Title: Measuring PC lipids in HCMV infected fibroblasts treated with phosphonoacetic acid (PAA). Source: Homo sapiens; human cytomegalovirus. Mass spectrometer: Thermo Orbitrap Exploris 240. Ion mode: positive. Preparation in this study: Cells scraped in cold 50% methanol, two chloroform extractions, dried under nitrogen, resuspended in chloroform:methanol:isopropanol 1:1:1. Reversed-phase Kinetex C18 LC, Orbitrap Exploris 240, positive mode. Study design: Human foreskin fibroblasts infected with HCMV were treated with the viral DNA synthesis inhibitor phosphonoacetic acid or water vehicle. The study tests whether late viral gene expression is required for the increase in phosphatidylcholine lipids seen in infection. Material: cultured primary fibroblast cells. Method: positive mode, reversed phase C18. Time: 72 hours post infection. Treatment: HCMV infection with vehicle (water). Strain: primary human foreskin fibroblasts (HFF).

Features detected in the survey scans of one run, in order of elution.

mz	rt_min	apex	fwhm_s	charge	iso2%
481.8890	21.64	5.0e5	93	-	-
312.3260	21.64	9.4e4	34	-	-
724.5339	21.64	9.3e4	19	-	-
596.6085	21.64	8.5e4	25	-	-
561.4338	21.64	7.3e4	8	-	-
285.1539	21.66	1.7e5	20	-	-
363.9441	21.66	1.1e5	44	-	-
324.2467	21.66	1.0e5	43	-	-
612.1817	21.66	8.1e4	5	-	-
520.4360	21.66	7.7e4	14	-	-
209.1649	21.67	6.1e4	13	-	-
262.0502	21.67	5.9e4	15	-	-
453.7848	21.69	2.0e5	50	-	-
237.1961	21.69	7.3e4	39	-	-
467.8368	21.71	3.4e5	61	1	-
300.0723	21.71	9.4e4	27	-	-
578.4411	21.71	6.9e4	21	-	-
476.3734	21.71	6.6e4	22	-	-
526.1716	21.71	5.9e4	6	-	-
641.8873	21.72	1.1e5	23	-	-
530.8689	21.72	9.1e4	83	-	-
467.3825	21.72	7.6e4	26	-	-
410.7878	21.72	6.9e4	10	-	-
221.1173	21.72	6.9e4	13	-	-
510.0521	21.72	5.9e4	22	-	-
521.7722	21.74	1.9e5	68	-	-
712.4859	21.74	6.6e4	8	-	-
822.6503	21.74	6.3e4	9	-	-
778.5540	21.75	9.8e4	90	-	-
468.3889	21.75	6.5e4	8	-	-
310.2311	21.77	5.0e5	546	-	-
248.0254	21.77	8.2e4	31	-	-
304.2288	21.77	7.6e4	8	-	-
907.2602	21.77	7.2e4	36	-	-
549.8761	21.77	6.6e4	38	-	-
719.4361	21.77	6.3e4	14	-	-
699.2561	21.79	9.8e4	33	-	-
419.3156	21.80	8.3e4	25	-	-
432.2803	21.82	1.6e5	6	-	-
707.4910	21.82	1.1e5	8	-	-
600.4674	21.82	8.4e4	7	-	-
980.5946	21.84	1.1e5	5	-	-
614.4830	21.84	7.3e4	22	-	-
520.3325	21.85	6.8e5	6	1	-
476.3065	21.85	4.1e5	6	1	-
592.3536	21.85	1.9e5	4	-	-
1068.6460	21.85	1.3e5	5	1	-
832.5056	21.85	1.3e5	4	-	-
1025.6238	21.85	9.6e4	5	-	-
388.2543	21.85	6.8e4	6	-	-
564.3588	21.87	8.1e5	5	1	-
920.5579	21.87	1.9e5	7	1	-
636.3799	21.87	1.9e5	5	-	-
548.3274	21.87	1.3e5	5	-	-
587.3662	21.87	1.2e5	9	2	-
876.5320	21.87	1.2e5	6	-	-
639.3973	21.87	8.2e4	5	2	-
543.3401	21.87	6.8e4	5	-	-
608.3850	21.88	6.5e5	6	1	-
680.4067	21.88	1.4e5	5	-	-
1112.6733	21.88	1.0e5	4	1	-
872.6508	21.88	8.0e4	17	-	-
724.4323	21.88	7.4e4	8	-	-
1036.7716	21.88	6.6e4	4	-	-
652.4112	21.90	5.2e5	6	1	-
696.4376	21.90	3.1e5	8	1	-
964.5844	21.90	1.3e5	6	-	-
557.3485	21.90	9.7e4	4	-	-
352.8975	21.90	8.4e4	14	-	-
543.8413	21.90	7.4e4	6	-	-
513.3222	21.90	7.4e4	9	-	-
1156.6987	21.90	6.6e4	6	-	-
740.4640	21.92	2.8e5	7	1	-
768.4592	21.92	1.0e5	5	-	-
631.3930	21.92	7.7e4	13	-	-
535.3350	21.92	7.3e4	13	-	-
666.3908	21.92	7.1e4	6	-	-
430.9136	21.93	3.9e5	23	-	-
1008.6110	21.93	1.1e5	7	-	-
593.4420	21.93	6.4e4	6	-	-
515.8915	21.93	6.3e4	25	-	-
784.4899	21.95	2.2e5	8	-	-
295.9565	21.95	1.2e5	21	-	-
579.3610	21.95	6.0e4	7	-	-
362.9262	21.96	4.0e5	16	-	-
872.5425	21.96	1.3e5	10	1	-
467.8029	21.96	8.6e4	11	-	-
488.8723	21.96	7.2e4	14	-	-
490.2857	21.96	6.7e4	8	-	-
828.5160	21.98	1.6e5	10	1	-
365.1054	21.98	1.5e5	8	-	-
786.8248	21.98	8.0e4	14	-	-
423.2753	21.98	8.0e4	10	2	-
489.3142	22.00	2.2e5	13	2	-
916.5680	22.00	1.2e5	10	-	-
422.3266	22.00	6.8e4	14	-	-
294.9388	22.01	5.9e5	14	1	-
634.8759	22.01	3.1e5	12	-	-
702.8633	22.01	2.7e5	14	-	-
838.8379	22.01	1.6e5	12	-	-
445.2884	22.01	1.1e5	7	2	-
582.8622	22.01	8.2e4	21	-	-
960.5946	22.01	8.0e4	12	-	-
651.8661	22.01	7.2e4	14	-	-
623.3877	22.01	6.5e4	8	-	-
401.2618	22.01	6.3e4	8	-	-
566.8882	22.03	3.6e5	14	-	-
226.9515	22.03	2.6e5	11	-	-
498.9009	22.03	2.5e5	12	-	-
467.3011	22.03	2.1e5	10	-	-
770.8507	22.03	1.9e5	14	-	-
624.8474	22.03	8.9e4	20	-	-
828.8103	22.03	7.8e4	9	-	-
974.8136	22.03	7.5e4	14	-	-
787.8406	22.03	7.0e4	12	-	-
1048.6474	22.03	6.3e4	9	-	-
719.8531	22.03	6.3e4	12	-	-
1004.6207	22.03	6.0e4	10	-	-
306.2767	22.03	5.9e4	17	-	-
511.3273	22.04	2.4e5	12	2	-
692.8353	22.04	9.5e4	14	-	-
906.8253	22.04	9.2e4	13	-	-
812.8389	22.04	6.5e4	7	-	-
583.8790	22.04	6.3e4	14	-	-
577.3667	22.06	2.1e5	12	2	-
533.3405	22.06	2.0e5	14	2	-
555.3536	22.06	1.9e5	12	2	-
556.8599	22.06	9.2e4	13	-	-
760.8222	22.06	9.0e4	13	-	-
278.2454	22.06	7.0e4	16	-	-
562.3429	22.06	5.9e4	13	-	-
497.3814	22.08	1.0e5	13	-	-
718.8373	22.08	8.4e4	19	-	-
650.8495	22.08	7.6e4	17	-	-
854.8128	22.08	6.5e4	15	-	-
621.3930	22.09	1.8e5	12	2	-
310.9128	22.09	8.8e4	17	-	-
242.9255	22.09	6.2e4	13	-	-
599.3797	22.11	1.7e5	13	2	-
547.3378	22.11	7.0e4	9	-	-
378.9003	22.11	6.9e4	18	-	-
643.4060	22.13	1.5e5	13	2	-
514.8748	22.13	6.6e4	17	-	-
255.9781	22.14	6.6e4	13	-	-
527.9276	22.14	6.0e4	19	-	-
665.4192	22.16	1.4e5	13	2	-
216.1958	22.16	9.9e4	41	-	-
323.9654	22.16	7.0e4	16	-	-
790.5594	22.17	1.0e5	22	-	-
687.4323	22.17	9.9e4	11	2	-
230.2114	22.17	7.0e4	48	-	-
709.4455	22.19	7.0e4	15	2	-
786.6008	22.32	5.7e5	4	1	-
732.5540	22.32	5.2e5	4	1	15
788.6162	22.32	3.4e5	4	1	-
758.5700	22.32	3.3e5	3	1	-
746.5688	22.32	1.3e5	7	-	-
784.5850	22.32	1.1e5	4	-	-
744.5539	22.32	7.1e4	5	-	-
300.8953	22.42	7.0e4	28	-	-
306.8517	22.55	7.5e4	23	-	-
760.5852	23.41	4.3e5	4	1	-
732.5540	23.41	2.1e5	7	-	-
513.8424	23.43	2.2e5	5	1	-
485.8111	23.43	1.2e5	5	1	-
471.7958	23.43	8.2e4	5	-	-
453.7848	23.43	7.0e4	4	-	-
467.8369	23.43	6.9e4	5	-	-
760.5852	23.52	7.2e4	8	-	-
513.8424	26.06	1.5e5	4	-	-
350.9825	26.06	7.3e4	4	-	-
760.5849	26.45	2.6e5	6	1	-
703.5750	26.45	6.0e4	4	-	-
732.5530	26.47	1.4e5	7	1	-
786.6009	26.47	1.2e5	5	-	-
788.6153	26.47	6.8e4	5	-	-
274.2740	26.50	1.3e5	16	-	-
317.1723	26.50	6.0e4	26	-	-
295.1902	26.51	9.1e4	21	-	-
499.3141	26.53	7.4e4	13	-	-
221.1172	26.55	1.4e5	33	-	-
893.5451	26.56	1.0e5	14	-	-
565.3531	26.56	9.6e4	8	2	-
205.0859	26.58	1.4e5	24	-	-
309.2059	26.58	9.8e4	14	-	-
543.8419	26.58	7.1e4	8	-	-
625.2367	26.58	6.3e4	196	-	-
804.4893	26.59	1.3e5	15	-	-
521.3269	26.59	9.2e4	8	2	-
761.4667	26.59	7.0e4	14	-	-
936.5677	26.61	1.2e5	13	1	-
980.5943	26.61	9.8e4	11	1	-
1024.6216	26.61	9.1e4	6	-	-
255.2319	26.61	6.3e4	10	-	-
848.5154	26.63	2.1e5	8	1	-
661.4108	26.63	9.3e4	5	-	-
290.2689	26.63	8.8e4	24	-	-
672.4103	26.63	8.3e4	15	-	-
543.3399	26.63	8.2e4	13	-	-
595.8730	26.63	8.0e4	10	-	-
